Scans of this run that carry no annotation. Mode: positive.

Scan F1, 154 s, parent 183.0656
95.0498 25
97.0589 25
110.0384 28
123.0434 35
127.0350 25
131.0592 30
137.1036 27
155.0710 55
156.0768 30
159.0047 28
166.1243 28
167.1082 30
181.0728 40
183.0621 100

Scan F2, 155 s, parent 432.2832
133.0880 33
177.1160 25
224.0078 19
228.1282 19
309.1849 26
371.2472 25
398.6822 23
414.4845 21
415.2549 100
416.2535 19
416.2999 21
417.2687 19
421.7117 21
432.2773 56

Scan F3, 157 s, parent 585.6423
123.0404 70
137.0547 95
181.0421 70
199.1064 73
245.1340 100
283.1552 72
291.1002 78
343.1144 69
370.0938 73
388.2054 73
430.3008 88
508.1720 70
579.6559 91
582.3135 82

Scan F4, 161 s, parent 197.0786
140.0486 28
149.0954 20
153.0459 34
155.0740 28
156.9608 20
163.1189 35
181.1317 31
195.0275 20
195.1025 42
197.0759 100

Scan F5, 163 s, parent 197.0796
94.0435 29
115.0504 31
119.0857 38
125.0575 42
132.8631 22
137.0943 31
139.0493 39
158.9593 29
172.9967 30
177.1071 30
186.0231 30
187.0778 42
195.0830 46
197.0794 100

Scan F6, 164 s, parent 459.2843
119.0467 30
120.0804 34
134.0863 31
177.1167 100
211.0758 39
213.1599 41
219.1139 30
225.1052 38
327.2116 34
353.1140 33
371.2191 51
413.6664 33
444.0783 30
457.2419 32

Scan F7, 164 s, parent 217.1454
83.9574 60
115.0526 58
122.0380 65
133.0421 61
146.0371 71
155.0691 68
155.1012 57
169.0667 60
170.1760 60
174.9893 60
186.0701 58
206.1004 60
208.1340 57
217.1492 100

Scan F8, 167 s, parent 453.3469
141.1222 25
142.0173 22
181.0513 22
193.0812 22
211.0352 21
213.1249 21
239.0933 22
264.8509 20
320.1579 20
329.1295 22
335.1176 21
407.2192 20
437.2101 22
453.3438 100

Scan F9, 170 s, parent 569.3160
123.0426 19
181.0519 18
205.0503 20
236.9011 25
267.1328 18
284.0366 19
328.2240 19
367.3004 18
378.0229 18
409.1529 19
466.2404 18
545.9025 26
566.2840 19
569.3088 100

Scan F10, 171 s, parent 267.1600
113.1012 21
128.9828 19
141.0750 17
159.0798 16
161.0589 23
166.0576 17
168.1492 16
171.0417 15
189.1277 20
249.1113 54
250.1150 24
265.1047 20
265.1461 59
267.1576 100

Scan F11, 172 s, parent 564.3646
141.0679 18
178.1139 18
207.0615 18
221.1514 22
252.0855 20
265.1004 21
267.1653 24
295.0798 18
319.1048 21
321.1552 30
323.1484 29
547.3309 100
548.3253 35
549.3370 22

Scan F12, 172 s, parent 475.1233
103.0546 58
109.0614 59
159.0773 55
173.0387 64
215.0819 61
218.2075 66
219.1021 65
228.1312 58
245.0789 62
434.7627 73
439.0224 60
466.1847 71
472.2978 59
473.1838 100

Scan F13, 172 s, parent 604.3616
99.0435 39
126.0544 35
131.0684 45
173.0544 33
285.8003 37
291.0642 35
344.2471 35
400.2334 35
519.7059 35
587.3267 95
588.3318 59
591.3654 100
593.6687 37
604.3629 74

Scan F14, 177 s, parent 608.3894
133.0879 24
177.1157 26
221.1395 40
228.1281 23
265.1651 24
309.1987 34
357.2208 26
502.7419 23
561.0958 30
591.3582 100
591.4691 33
592.3487 23
605.2242 28
608.3810 100

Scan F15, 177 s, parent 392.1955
96.8845 19
112.0854 19
116.0324 17
120.9039 23
167.0805 21
177.0883 17
191.1034 20
260.1493 100
261.1489 35
337.1426 21
371.7150 20
372.2025 19
375.1378 18
392.1916 57

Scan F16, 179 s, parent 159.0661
113.9600 5
116.1031 25
129.1161 24
141.0911 24
157.0878 24
159.0665 100

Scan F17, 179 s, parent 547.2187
111.9885 22
177.1202 19
209.1256 19
232.9265 20
267.1574 31
307.1502 28
367.0943 18
432.1852 20
455.2786 18
467.3066 19
490.5981 19
509.9923 18
523.2914 22
547.2119 100

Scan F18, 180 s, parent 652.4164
150.0202 22
182.0600 22
250.9207 19
344.6533 19
345.1227 22
413.1038 21
485.2218 21
543.3199 21
583.3318 20
619.1863 24
635.3755 83
636.3861 34
637.3979 37
652.4111 100

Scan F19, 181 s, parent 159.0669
126.0120 49
138.0678 16
143.0986 49
159.0630 100

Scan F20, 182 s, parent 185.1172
103.0485 42
112.9534 43
127.1023 47
141.9581 39
142.0677 38
143.0867 52
144.0596 39
152.9671 41
153.9632 33
154.0496 44
164.0938 17
169.0822 32
183.0923 29
185.1143 100

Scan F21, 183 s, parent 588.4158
175.0762 10
188.9280 10
206.0890 12
217.0830 10
280.0992 11
305.1017 14
324.1050 10
325.1930 20
492.1689 11
506.4930 11
510.8964 10
553.7987 11
582.7988 11
588.4080 100

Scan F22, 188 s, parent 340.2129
133.0825 100
155.1062 67
162.0708 57
177.1081 87
191.0680 49
199.1281 88
211.0746 57
213.0844 49
218.1546 61
273.8723 62
279.1674 50
296.6956 67
309.1876 54
338.1888 50

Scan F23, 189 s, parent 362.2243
133.0857 50
149.0589 29
155.0963 54
199.1210 79
221.1406 100
232.0678 30
232.1266 51
243.1549 35
254.1373 32
288.1705 29
294.1813 29
351.1979 40
351.7038 49
352.2058 34

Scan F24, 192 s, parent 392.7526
133.0858 25
145.0622 18
177.1096 25
199.1232 26
227.1701 20
243.1435 28
254.1442 62
271.0896 17
276.1554 17
384.2365 100
384.7354 28
385.2407 23
391.2001 30
392.7502 35

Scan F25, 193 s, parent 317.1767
107.0491 100
114.0493 32
116.0645 32
133.0642 70
183.0815 38
192.1090 31
203.0942 34
210.1198 36
223.1001 30
223.1265 32
237.1600 82
238.1034 35
283.0948 35
300.1714 37

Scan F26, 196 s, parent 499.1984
131.0547 7
139.0400 6
140.0462 6
181.0550 8
229.0580 13
247.0645 6
267.1230 7
273.0857 7
384.1458 7
413.0838 7
467.1993 7
471.7703 7
497.2688 11
499.1930 100

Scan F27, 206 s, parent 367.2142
127.0731 54
136.0523 34
225.1171 30
233.1179 31
251.1321 100
253.1229 32
256.1048 42
263.0692 33
268.1648 34
291.1586 66
308.1683 32
309.1740 68
349.2099 35
365.1841 93

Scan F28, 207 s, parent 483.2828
109.0780 34
133.0824 74
177.1109 65
252.1685 52
276.1508 36
317.7033 37
429.2127 33
462.6717 36
472.2789 42
480.7964 47
481.1489 38
481.2431 54
481.2852 55
483.2802 100

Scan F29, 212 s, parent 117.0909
88.7976 21
109.7004 33
117.0891 100

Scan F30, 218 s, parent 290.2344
120.0976 29
133.1028 29
137.1058 28
159.1297 28
160.1331 45
171.1371 62
197.1212 41
217.8046 27
229.8022 30
231.0590 34
245.1470 27
273.2234 55
288.1894 34
290.2340 100

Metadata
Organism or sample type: Homo sapiens
Acquired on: maXis
Material: skin swab
Title: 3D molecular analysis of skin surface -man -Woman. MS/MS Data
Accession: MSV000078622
